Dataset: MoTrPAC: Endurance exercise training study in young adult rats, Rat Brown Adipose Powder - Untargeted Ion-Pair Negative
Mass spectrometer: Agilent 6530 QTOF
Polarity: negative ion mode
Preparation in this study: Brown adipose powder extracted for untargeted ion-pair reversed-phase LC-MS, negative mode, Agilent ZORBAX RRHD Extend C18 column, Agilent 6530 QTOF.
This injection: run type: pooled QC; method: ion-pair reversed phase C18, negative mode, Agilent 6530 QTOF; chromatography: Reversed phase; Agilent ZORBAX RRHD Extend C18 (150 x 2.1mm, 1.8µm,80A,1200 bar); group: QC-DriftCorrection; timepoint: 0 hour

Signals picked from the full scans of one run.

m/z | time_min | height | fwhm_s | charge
362.291 | 0.23 | 2.4e3 | 7 | -
520.968 | 0.23 | 2.3e3 | 10 | -
622.973 | 0.25 | 2.6e3 | 43 | -
692.913 | 0.25 | 2.4e3 | 30 | -
634.886 | 0.28 | 2.4e3 | 11 | -
119.036 | 0.37 | 3.9e3 | 7 | -
656.949 | 0.38 | 2.4e3 | 36 | -
545.012 | 0.42 | 2.3e3 | 20 | -
347.011 | 0.48 | 2.4e3 | 29 | -
634.882 | 0.52 | 2.8e3 | 12 | -
458.965 | 0.55 | 2.4e3 | 17 | -
452.917 | 0.62 | 2.9e3 | 27 | -
370.915 | 0.62 | 2.7e3 | 32 | -
674.942 | 0.67 | 2.4e3 | 52 | -
370.919 | 0.70 | 2.4e3 | 12 | -
258.992 | 0.72 | 2.6e3 | 19 | -
512.930 | 0.73 | 2.4e3 | 16 | -
638.970 | 0.77 | 3.1e3 | 19 | -
492.951 | 0.80 | 3.0e3 | 7 | -
368.154 | 0.80 | 2.5e3 | 16 | -
492.947 | 0.82 | 3.5e3 | 12 | -
100.933 | 0.82 | 2.7e3 | 7 | -
428.932 | 0.85 | 2.3e3 | 16 | -
574.953 | 0.87 | 3.5e3 | 26 | -
347.010 | 0.87 | 2.3e3 | 16 | -
622.967 | 0.90 | 2.7e3 | 15 | -
158.939 | 0.97 | 4.4e3 | 43 | -
650.040 | 1.03 | 9.1e3 | 7 | -
383.020 | 1.03 | 6.5e3 | 7 | -
651.036 | 1.03 | 6.3e3 | 9 | -
1131.964 | 1.03 | 3.9e3 | 8 | -
1018.967 | 1.05 | 1.1e4 | 5 | -
840.978 | 1.05 | 1.1e4 | 8 | -
758.972 | 1.05 | 1.0e4 | 5 | -
487.025 | 1.05 | 9.8e3 | 7 | -
659.994 | 1.05 | 7.8e3 | 5 | -
1116.951 | 1.05 | 6.8e3 | 7 | 1
1134.929 | 1.05 | 3.9e3 | 4 | -
1081.970 | 1.05 | 3.5e3 | 6 | -
814.051 | 1.05 | 3.4e3 | 8 | -
299.016 | 1.07 | 1.1e4 | 6 | -
772.947 | 1.07 | 8.1e3 | 5 | -
1034.945 | 1.07 | 7.9e3 | 5 | -
952.938 | 1.07 | 7.9e3 | 5 | -
757.975 | 1.07 | 6.8e3 | 4 | -
676.966 | 1.07 | 6.1e3 | 4 | -
774.947 | 1.07 | 5.4e3 | 4 | -
1102.971 | 1.07 | 5.3e3 | 5 | -
1036.942 | 1.07 | 5.1e3 | 5 | -
870.930 | 1.07 | 4.9e3 | 4 | -
1132.930 | 1.07 | 4.9e3 | 6 | -
954.934 | 1.07 | 4.6e3 | 4 | -
1101.977 | 1.07 | 4.5e3 | 4 | -
533.951 | 1.08 | 1.1e4 | 5 | -
398.997 | 1.08 | 3.6e3 | 4 | -
1186.870 | 1.10 | 1.2e4 | 4 | -
991.911 | 1.10 | 1.2e4 | 6 | -
797.945 | 1.10 | 1.1e4 | 5 | -
1188.868 | 1.10 | 9.7e3 | 5 | -
1171.904 | 1.10 | 9.1e3 | 5 | -
962.957 | 1.10 | 6.9e3 | 5 | -
1107.991 | 1.10 | 6.7e3 | 6 | -
1076.916 | 1.10 | 6.7e3 | 5 | -
550.920 | 1.10 | 6.6e3 | 5 | -
993.909 | 1.10 | 6.1e3 | 4 | -
1089.890 | 1.10 | 6.1e3 | 4 | -
1098.953 | 1.10 | 5.9e3 | 7 | 1
1158.925 | 1.10 | 5.9e3 | 5 | -
1048.954 | 1.10 | 5.8e3 | 10 | 1
648.903 | 1.10 | 5.3e3 | 4 | -
945.983 | 1.10 | 5.1e3 | 5 | 1
1147.937 | 1.10 | 5.0e3 | 9 | -
1065.930 | 1.10 | 4.9e3 | 8 | -
1105.943 | 1.10 | 4.9e3 | 5 | -
1179.958 | 1.10 | 4.6e3 | 5 | 1
685.068 | 1.10 | 4.5e3 | 4 | -
1097.947 | 1.10 | 4.5e3 | 6 | -
1000.964 | 1.10 | 4.4e3 | 6 | -
1016.934 | 1.10 | 4.1e3 | 6 | -
1164.965 | 1.10 | 4.0e3 | 6 | -
865.054 | 1.10 | 3.9e3 | 5 | -
1195.940 | 1.10 | 3.5e3 | 7 | -
587.085 | 1.10 | 3.4e3 | 4 | -
1197.945 | 1.10 | 3.0e3 | 6 | -
1173.013 | 1.12 | 8.1e3 | 6 | 1
1089.001 | 1.12 | 6.5e3 | 6 | -
729.033 | 1.12 | 5.3e3 | 5 | -
783.049 | 1.12 | 4.3e3 | 5 | -
535.949 | 1.12 | 3.8e3 | 5 | -
1186.982 | 1.12 | 3.8e3 | 6 | -
451.944 | 1.12 | 3.4e3 | 5 | -
1148.962 | 1.12 | 3.3e3 | 7 | -
116.928 | 1.20 | 5.9e3 | 4 | -
268.103 | 1.22 | 4.4e3 | 3 | -
284.099 | 1.22 | 4.3e3 | 3 | -
325.125 | 1.23 | 1.1e4 | 6 | -
271.005 | 1.23 | 7.9e3 | 9 | -
127.051 | 1.23 | 3.6e3 | 4 | -
286.978 | 1.23 | 3.4e3 | 4 | -
1000.227 | 1.25 | 5.5e3 | 4 | -
875.213 | 1.25 | 5.2e3 | 4 | -
971.208 | 1.25 | 4.1e3 | 4 | -
721.179 | 1.25 | 3.9e3 | 4 | -
846.193 | 1.25 | 3.8e3 | 4 | -
771.061 | 1.25 | 3.6e3 | 4 | -
459.140 | 1.25 | 2.4e3 | 4 | -
741.145 | 1.27 | 9.6e3 | 4 | -
714.107 | 1.27 | 9.1e3 | 4 | -
1186.635 | 1.27 | 5.5e3 | 4 | 1
966.135 | 1.27 | 5.4e3 | 4 | -
1091.146 | 1.27 | 5.0e3 | 4 | -
339.063 | 1.27 | 4.8e3 | 7 | -
841.120 | 1.27 | 4.3e3 | 4 | -
1096.222 | 1.27 | 4.0e3 | 4 | -
111.948 | 1.27 | 3.8e3 | 7 | -
521.033 | 1.27 | 3.4e3 | 5 | -
616.130 | 1.28 | 1.0e4 | 5 | 1
299.104 | 1.28 | 5.2e3 | 5 | -
304.071 | 1.28 | 5.0e3 | 8 | -
1140.261 | 1.28 | 4.2e3 | 4 | -
791.227 | 1.28 | 3.0e3 | 3 | -
394.105 | 1.28 | 2.7e3 | 5 | -
491.116 | 1.28 | 2.5e3 | 4 | -
81.954 | 1.28 | 2.3e3 | 8 | -
595.148 | 1.30 | 5.3e3 | 3 | -
622.186 | 1.30 | 5.2e3 | 4 | -
666.212 | 1.30 | 3.2e3 | 4 | -
468.138 | 1.30 | 2.5e3 | 5 | -
466.124 | 1.32 | 8.7e3 | 7 | 1
643.248 | 1.32 | 7.8e3 | 4 | -
1030.393 | 1.32 | 2.8e3 | 5 | -
261.132 | 1.33 | 1.2e4 | 5 | -
642.231 | 1.33 | 8.5e3 | 4 | -
118.052 | 1.33 | 7.0e3 | 9 | -
708.222 | 1.33 | 6.8e3 | 3 | -
426.132 | 1.33 | 5.7e3 | 4 | -
174.089 | 1.33 | 4.1e3 | 5 | -
839.292 | 1.33 | 3.7e3 | 3 | -
298.116 | 1.33 | 2.9e3 | 5 | -
89.026 | 1.33 | 2.8e3 | 15 | -
628.177 | 1.33 | 2.5e3 | 5 | -
464.248 | 1.35 | 1.1e4 | 4 | -
366.110 | 1.35 | 8.6e3 | 4 | -
1045.011 | 1.35 | 6.2e3 | 4 | 1
714.278 | 1.35 | 5.3e3 | 4 | -
166.030 | 1.35 | 5.1e3 | 4 | -
396.121 | 1.35 | 5.1e3 | 4 | -
277.060 | 1.35 | 5.0e3 | 5 | -
472.179 | 1.35 | 4.3e3 | 6 | -
454.138 | 1.35 | 3.5e3 | 4 | -
334.082 | 1.35 | 3.4e3 | 5 | -
157.037 | 1.35 | 3.4e3 | 6 | -
345.099 | 1.35 | 2.7e3 | 4 | -
715.290 | 1.35 | 2.4e3 | 4 | -
189.089 | 1.35 | 2.4e3 | 4 | -
430.148 | 1.35 | 2.3e3 | 4 | -
283.114 | 1.37 | 7.3e3 | 5 | -
98.007 | 1.38 | 8.3e3 | 4 | -
582.186 | 1.38 | 8.0e3 | 4 | -
59.015 | 1.38 | 7.6e3 | 12 | -
271.105 | 1.38 | 6.3e3 | 6 | -
139.985 | 1.38 | 4.4e3 | 5 | -
114.056 | 1.38 | 3.4e3 | 5 | -
212.065 | 1.38 | 2.3e3 | 5 | -
411.148 | 1.40 | 8.5e3 | 4 | -
313.128 | 1.40 | 7.0e3 | 4 | -
598.189 | 1.40 | 6.0e3 | 5 | -
307.073 | 1.40 | 4.6e3 | 5 | -
168.043 | 1.42 | 7.8e3 | 14 | -
396.129 | 1.42 | 5.4e3 | 3 | -
693.185 | 1.42 | 4.4e3 | 4 | -
293.064 | 1.42 | 3.4e3 | 6 | -
214.181 | 1.42 | 3.3e3 | 10 | -
303.132 | 1.42 | 3.1e3 | 5 | -
416.140 | 1.42 | 3.1e3 | 4 | -
310.027 | 1.42 | 2.9e3 | 4 | -
425.146 | 1.42 | 2.7e3 | 12 | -
269.123 | 1.42 | 2.6e3 | 6 | -
286.061 | 1.42 | 2.5e3 | 16 | -
637.212 | 1.42 | 2.5e3 | 5 | -
689.209 | 1.42 | 2.3e3 | 4 | -
281.031 | 1.43 | 1.2e4 | 5 | -
464.097 | 1.43 | 1.1e4 | 6 | -
299.138 | 1.43 | 1.0e4 | 7 | 1
121.088 | 1.43 | 8.5e3 | 6 | -
359.157 | 1.43 | 5.6e3 | 4 | -
406.149 | 1.43 | 5.1e3 | 4 | -
383.097 | 1.43 | 4.5e3 | 6 | -
211.001 | 1.43 | 4.0e3 | 6 | -
647.162 | 1.43 | 3.8e3 | 15 | -
506.143 | 1.43 | 3.8e3 | 11 | -
788.182 | 1.43 | 3.6e3 | 5 | -
313.011 | 1.43 | 2.9e3 | 12 | -
103.040 | 1.43 | 2.9e3 | 8 | -
448.094 | 1.43 | 2.8e3 | 5 | -
488.152 | 1.43 | 2.5e3 | 8 | -
333.121 | 1.43 | 2.4e3 | 5 | -
352.020 | 1.43 | 2.2e3 | 4 | -
279.073 | 1.45 | 1.1e4 | 10 | 1
173.009 | 1.45 | 9.1e3 | 10 | -
314.028 | 1.45 | 5.8e3 | 14 | -
349.092 | 1.45 | 5.7e3 | 7 | -
99.009 | 1.45 | 5.4e3 | 10 | -
418.135 | 1.45 | 4.0e3 | 6 | 1
430.091 | 1.45 | 3.5e3 | 5 | -
486.079 | 1.45 | 3.2e3 | 15 | 1
351.092 | 1.45 | 2.7e3 | 7 | -
260.149 | 1.45 | 2.6e3 | 7 | -
436.058 | 1.45 | 2.6e3 | 13 | -
281.125 | 1.45 | 2.5e3 | 7 | -
408.146 | 1.45 | 2.4e3 | 7 | -
331.119 | 1.47 | 5.8e3 | 9 | -
112.988 | 1.47 | 4.9e3 | 10 | -
292.033 | 1.47 | 4.8e3 | 11 | -
296.135 | 1.47 | 4.7e3 | 9 | -
129.020 | 1.47 | 4.4e3 | 8 | -
412.118 | 1.47 | 3.7e3 | 7 | -
343.162 | 1.47 | 3.5e3 | 6 | -
232.012 | 1.47 | 3.2e3 | 9 | -
111.009 | 1.47 | 3.2e3 | 5 | -
361.077 | 1.47 | 2.8e3 | 11 | -
388.177 | 1.47 | 2.4e3 | 6 | -
452.073 | 1.47 | 2.2e3 | 8 | -
198.074 | 1.48 | 8.1e3 | 9 | -
274.061 | 1.48 | 7.2e3 | 11 | 1
431.094 | 1.48 | 3.8e3 | 8 | -
355.059 | 1.48 | 3.6e3 | 12 | -
374.036 | 1.48 | 3.5e3 | 10 | -
456.041 | 1.48 | 2.7e3 | 9 | -
142.999 | 1.50 | 4.5e3 | 12 | -
356.065 | 1.50 | 4.2e3 | 9 | -
413.127 | 1.50 | 3.2e3 | 10 | -
377.044 | 1.50 | 2.4e3 | 11 | -
459.044 | 1.50 | 2.3e3 | 12 | -
239.115 | 1.52 | 3.3e3 | 18 | -
442.073 | 1.53 | 2.6e3 | 12 | -
669.145 | 1.55 | 2.7e3 | 13 | -
649.080 | 1.55 | 2.2e3 | 15 | -
627.098 | 1.58 | 4.3e3 | 15 | 1
318.985 | 1.58 | 2.9e3 | 16 | -
405.081 | 1.58 | 2.7e3 | 12 | 1
951.184 | 1.58 | 2.3e3 | 13 | -
605.116 | 1.60 | 5.4e3 | 9 | -
790.096 | 1.60 | 2.8e3 | 13 | -
481.985 | 1.60 | 2.4e3 | 10 | -
243.061 | 1.60 | 2.3e3 | 9 | -
909.134 | 1.60 | 2.3e3 | 9 | -
806.068 | 1.60 | 2.2e3 | 16 | -
400.983 | 1.62 | 3.9e3 | 9 | -
466.014 | 1.62 | 3.8e3 | 12 | -
768.116 | 1.62 | 3.4e3 | 9 | -
239.937 | 1.62 | 3.0e3 | 7 | -
601.017 | 1.62 | 2.5e3 | 9 | -
444.032 | 1.63 | 7.8e3 | 9 | 1
222.015 | 1.63 | 4.6e3 | 21 | -
623.002 | 1.63 | 3.2e3 | 9 | -
477.972 | 1.63 | 2.3e3 | 21 | -
460.001 | 1.65 | 4.1e3 | 9 | 1
257.948 | 1.65 | 2.3e3 | 8 | -
385.015 | 1.65 | 2.2e3 | 9 | -
383.097 | 1.67 | 4.0e3 | 6 | -
378.998 | 1.67 | 3.9e3 | 10 | 1
337.956 | 1.67 | 3.6e3 | 12 | -
255.952 | 1.67 | 3.1e3 | 11 | -
298.001 | 1.68 | 3.4e3 | 20 | -
367.102 | 1.68 | 2.2e3 | 9 | -
319.983 | 1.70 | 6.2e3 | 11 | -
401.986 | 1.70 | 5.0e3 | 11 | -
243.063 | 1.72 | 4.9e3 | 7 | -
245.030 | 1.73 | 4.4e3 | 4 | -
193.023 | 1.73 | 2.6e3 | 8 | -
308.964 | 1.73 | 2.6e3 | 9 | -
211.001 | 1.75 | 4.1e3 | 9 | -
469.032 | 1.75 | 2.8e3 | 25 | -
269.009 | 1.75 | 2.5e3 | 7 | -
286.981 | 1.75 | 2.3e3 | 12 | -
282.053 | 1.76 | 5.0e3 | 6 | -
387.030 | 1.76 | 3.9e3 | 6 | -
483.989 | 1.76 | 2.9e3 | 28 | -
311.046 | 1.78 | 4.8e3 | 9 | -
491.018 | 1.78 | 2.6e3 | 9 | -
482.080 | 1.78 | 2.2e3 | 8 | -
324.006 | 1.80 | 5.9e3 | 10 | -
326.002 | 1.80 | 4.3e3 | 18 | -
263.985 | 1.80 | 3.7e3 | 8 | -
401.080 | 1.80 | 3.1e3 | 7 | -
408.005 | 1.80 | 3.0e3 | 12 | -
565.989 | 1.80 | 2.9e3 | 22 | -
395.063 | 1.81 | 8.4e3 | 7 | 1
477.065 | 1.81 | 8.0e3 | 8 | -
312.049 | 1.81 | 4.9e3 | 8 | -
559.068 | 1.81 | 4.9e3 | 7 | 1
577.042 | 1.81 | 4.5e3 | 6 | -
394.053 | 1.81 | 4.4e3 | 8 | -
295.040 | 1.81 | 4.2e3 | 6 | -
495.038 | 1.81 | 3.9e3 | 7 | 1
286.105 | 1.81 | 3.8e3 | 12 | -
413.035 | 1.81 | 3.4e3 | 7 | 1
546.023 | 1.81 | 3.0e3 | 12 | -
393.049 | 1.81 | 2.9e3 | 10 | -
571.021 | 1.81 | 2.6e3 | 8 | -
483.083 | 1.81 | 2.6e3 | 7 | -
566.094 | 1.81 | 2.5e3 | 5 | -
653.025 | 1.81 | 2.5e3 | 9 | -
93.046 | 1.81 | 2.3e3 | 8 | -
486.012 | 1.81 | 2.3e3 | 9 | -
406.009 | 1.83 | 6.7e3 | 10 | -
488.012 | 1.83 | 5.5e3 | 10 | 1
563.997 | 1.83 | 4.8e3 | 11 | -
570.014 | 1.83 | 4.0e3 | 10 | -
481.991 | 1.83 | 4.0e3 | 24 | -
328.107 | 1.83 | 3.9e3 | 10 | -
552.041 | 1.83 | 3.8e3 | 11 | -
233.021 | 1.83 | 3.3e3 | 9 | -
476.058 | 1.83 | 3.2e3 | 9 | -
287.961 | 1.83 | 2.5e3 | 8 | -
512.025 | 1.83 | 2.4e3 | 12 | -
648.098 | 1.83 | 2.2e3 | 5 | -
573.018 | 1.83 | 2.2e3 | 9 | -
470.039 | 1.85 | 8.7e3 | 11 | -
646.000 | 1.85 | 3.7e3 | 11 | -
464.017 | 1.85 | 3.4e3 | 21 | -
206.010 | 1.85 | 2.3e3 | 27 | -
262.059 | 1.85 | 2.2e3 | 9 | -
628.026 | 1.86 | 2.5e3 | 9 | -
236.972 | 1.90 | 7.3e3 | 34 | -
394.963 | 1.90 | 3.2e3 | 13 | -
492.947 | 1.90 | 3.1e3 | 7 | -
532.924 | 1.90 | 3.0e3 | 14 | -
116.972 | 1.90 | 2.5e3 | 17 | -
396.982 | 1.90 | 2.2e3 | 9 | -
616.924 | 1.91 | 2.6e3 | 18 | -
316.979 | 1.93 | 8.3e3 | 23 | -
516.954 | 1.93 | 4.5e3 | 16 | -
318.976 | 1.93 | 3.7e3 | 31 | -
505.000 | 1.93 | 3.4e3 | 19 | -
61.989 | 1.93 | 2.6e3 | 30 | -
340.995 | 1.95 | 2.9e3 | 21 | -
374.926 | 1.95 | 2.3e3 | 21 | -
392.966 | 1.96 | 7.3e3 | 20 | -
232.869 | 1.96 | 3.2e3 | 23 | -
394.961 | 1.96 | 3.2e3 | 19 | -
146.966 | 1.96 | 2.3e3 | 21 | -
494.940 | 1.96 | 2.3e3 | 18 | -
714.958 | 1.96 | 2.2e3 | 19 | -
720.976 | 1.98 | 3.1e3 | 13 | -
396.876 | 1.98 | 2.3e3 | 15 | -
545.016 | 2.00 | 5.9e3 | 17 | -
482.983 | 2.00 | 5.2e3 | 21 | -
143.991 | 2.00 | 3.7e3 | 19 | -
334.974 | 2.00 | 3.3e3 | 16 | -
368.920 | 2.00 | 2.3e3 | 16 | -
560.990 | 2.00 | 2.2e3 | 13 | -
558.968 | 2.01 | 5.0e3 | 17 | -
510.935 | 2.01 | 4.8e3 | 15 | 1
321.019 | 2.01 | 4.0e3 | 10 | -
422.998 | 2.01 | 3.5e3 | 16 | -
576.943 | 2.01 | 3.4e3 | 21 | -
580.982 | 2.01 | 3.4e3 | 17 | -
598.958 | 2.01 | 3.0e3 | 16 | -
590.939 | 2.01 | 2.6e3 | 10 | -
293.020 | 2.03 | 4.7e3 | 10 | -
492.953 | 2.03 | 4.3e3 | 12 | -
478.995 | 2.03 | 3.6e3 | 10 | -
382.013 | 2.03 | 2.6e3 | 19 | -
564.987 | 2.03 | 2.4e3 | 15 | -
738.956 | 2.03 | 2.3e3 | 17 | -
644.988 | 2.03 | 2.2e3 | 18 | -
250.972 | 2.05 | 5.0e3 | 10 | -
305.023 | 2.05 | 4.4e3 | 18 | -
479.001 | 2.05 | 4.3e3 | 6 | -
434.951 | 2.05 | 4.2e3 | 18 | -
232.999 | 2.05 | 2.9e3 | 11 | -
550.890 | 2.05 | 2.6e3 | 17 | -
293.049 | 2.05 | 2.4e3 | 8 | -
508.934 | 2.05 | 2.4e3 | 13 | -
654.953 | 2.05 | 2.4e3 | 18 | -
554.984 | 2.05 | 2.2e3 | 10 | -
374.993 | 2.06 | 1.0e4 | 19 | -
556.971 | 2.06 | 9.5e3 | 19 | 1
375.021 | 2.06 | 8.0e3 | 9 | -
332.976 | 2.06 | 5.0e3 | 10 | -
621.002 | 2.06 | 4.8e3 | 16 | -
387.027 | 2.06 | 4.1e3 | 27 | -
490.964 | 2.06 | 3.8e3 | 10 | 1
496.974 | 2.06 | 3.6e3 | 7 | -
640.971 | 2.06 | 3.0e3 | 17 | 1
627.018 | 2.06 | 2.7e3 | 18 | -
703.004 | 2.06 | 2.6e3 | 18 | -
614.985 | 2.06 | 2.4e3 | 12 | -
796.958 | 2.06 | 2.3e3 | 13 | -
412.935 | 2.06 | 2.2e3 | 29 | -
397.004 | 2.08 | 1.0e4 | 10 | 1
398.982 | 2.08 | 1.0e4 | 24 | 1
456.997 | 2.08 | 8.6e3 | 19 | -
474.968 | 2.08 | 8.6e3 | 21 | -
416.975 | 2.08 | 5.5e3 | 17 | -
498.981 | 2.08 | 4.9e3 | 16 | -
414.977 | 2.08 | 4.8e3 | 10 | -
476.965 | 2.08 | 4.7e3 | 17 | -
